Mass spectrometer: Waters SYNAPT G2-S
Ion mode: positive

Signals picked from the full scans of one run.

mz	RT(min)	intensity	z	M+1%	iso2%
169.960	0.21	3.0e2	-	-	-
316.248	0.26	4.3e5	1	15	1
372.313	0.26	4.2e5	1	20	2
288.215	0.26	4.0e5	1	14	1
344.281	0.26	3.7e5	1	18	2
260.183	0.26	3.5e5	1	11	1
400.346	0.26	1.7e5	1	22	3
218.134	0.26	8.2e4	1	9	-
204.118	0.26	5.9e4	1	9	-
85.021	0.26	3.3e4	1	3	-
201.107	0.26	1.3e4	-	-	-
229.140	0.26	8.4e3	-	-	-
159.059	0.26	7.0e3	-	-	-
257.172	0.26	4.9e3	-	-	-
144.095	0.26	4.8e3	-	-	-
145.043	0.26	3.9e3	-	-	-
394.296	0.26	2.9e3	-	-	-
279.154	0.26	2.2e3	-	-	-
307.188	0.26	2.1e3	-	-	-
60.073	0.26	1.9e3	-	-	-
251.123	0.26	1.6e3	-	-	-
162.106	0.29	2.6e4	1	7	-
103.032	0.29	1.7e3	-	-	-
614.193	0.33	3.0e2	-	-	-
503.117	0.36	6.6e2	-	-	-
257.962	0.36	4.6e2	-	-	-
177.942	0.36	2.5e2	-	-	-
834.274	0.39	1.8e3	-	-	-
413.272	0.39	2.7e2	-	-	-
762.246	0.43	5.3e2	-	-	-
80.941	0.43	2.7e2	-	-	-
537.183	0.48	6.8e2	-	-	-
261.128	0.48	2.9e2	-	-	-
710.224	0.51	4.3e2	-	-	-
698.236	0.51	3.3e2	-	-	-
551.641	0.51	3.0e2	-	-	-
365.107	0.51	2.7e2	-	-	-
358.963	0.55	3.2e2	-	-	-
327.381	0.55	3.0e2	-	-	-
123.033	0.55	2.7e2	-	-	-
781.176	0.55	2.6e2	-	-	-
216.945	0.55	2.5e2	-	-	-
762.235	0.58	4.0e2	-	-	-
96.914	0.58	3.0e2	-	-	-
242.945	0.58	2.9e2	-	-	-
141.044	0.58	2.7e2	-	-	-
139.995	0.61	1.8e3	-	-	-
980.318	0.61	1.4e3	-	-	-
835.274	0.61	1.0e3	-	-	-
104.985	0.61	3.7e2	-	-	-
515.244	0.61	3.3e2	-	-	-
873.296	0.61	3.2e2	1	64	-
191.137	0.61	2.9e2	-	-	-
947.324	0.61	2.8e2	-	-	-
242.983	0.61	2.8e2	-	-	-
158.006	0.64	1.4e3	-	-	-
613.199	0.64	1.2e3	1	31	-
1128.355	0.64	5.8e2	-	-	-
688.231	0.64	4.3e2	-	-	-
143.024	0.64	3.1e2	-	-	-
846.284	0.64	2.7e2	-	-	-
374.939	0.64	2.4e2	-	-	-
538.168	0.70	5.0e2	-	-	-
1131.373	0.70	4.0e2	-	-	-
780.177	0.70	3.2e2	-	-	-
1132.354	0.70	3.0e2	-	-	-
1130.354	0.73	3.9e2	-	-	-
102.962	0.73	3.8e2	-	-	-
217.100	0.73	3.0e2	-	-	-
241.981	0.73	2.5e2	-	-	-
180.972	0.76	2.9e2	-	-	-
225.156	0.76	2.6e2	-	-	-
243.957	0.76	2.5e2	-	-	-
488.521	0.80	3.4e2	-	-	-
237.076	0.80	2.9e2	-	-	-
256.260	0.83	2.8e2	-	-	-
1055.350	0.88	6.0e2	-	-	-
415.042	0.88	5.6e2	1	28	-
516.254	0.88	4.3e2	-	-	-
124.080	0.88	3.0e2	-	-	-
837.263	0.88	2.8e2	-	-	-
183.107	0.92	2.7e2	-	-	-
693.194	0.92	2.6e2	-	-	-
241.984	0.95	4.7e2	-	-	-
281.098	0.95	3.0e2	-	-	-
297.045	0.95	3.0e2	-	-	-
278.953	0.95	2.8e2	-	-	-
157.968	0.95	2.6e2	-	-	-
732.163	0.95	2.4e2	-	-	-
539.181	0.98	3.5e2	-	-	-
371.066	0.98	2.9e2	-	-	-
170.123	0.98	2.8e2	-	-	-
837.270	0.98	2.4e2	-	-	-
1059.344	1.02	2.6e2	-	-	-
614.192	1.10	4.0e2	-	-	-
126.992	1.10	3.1e2	-	-	-
305.157	1.10	2.6e2	-	-	-
1130.355	1.14	5.7e2	-	-	-
982.333	1.14	3.1e2	-	-	-
260.185	1.17	5.0e2	-	-	-
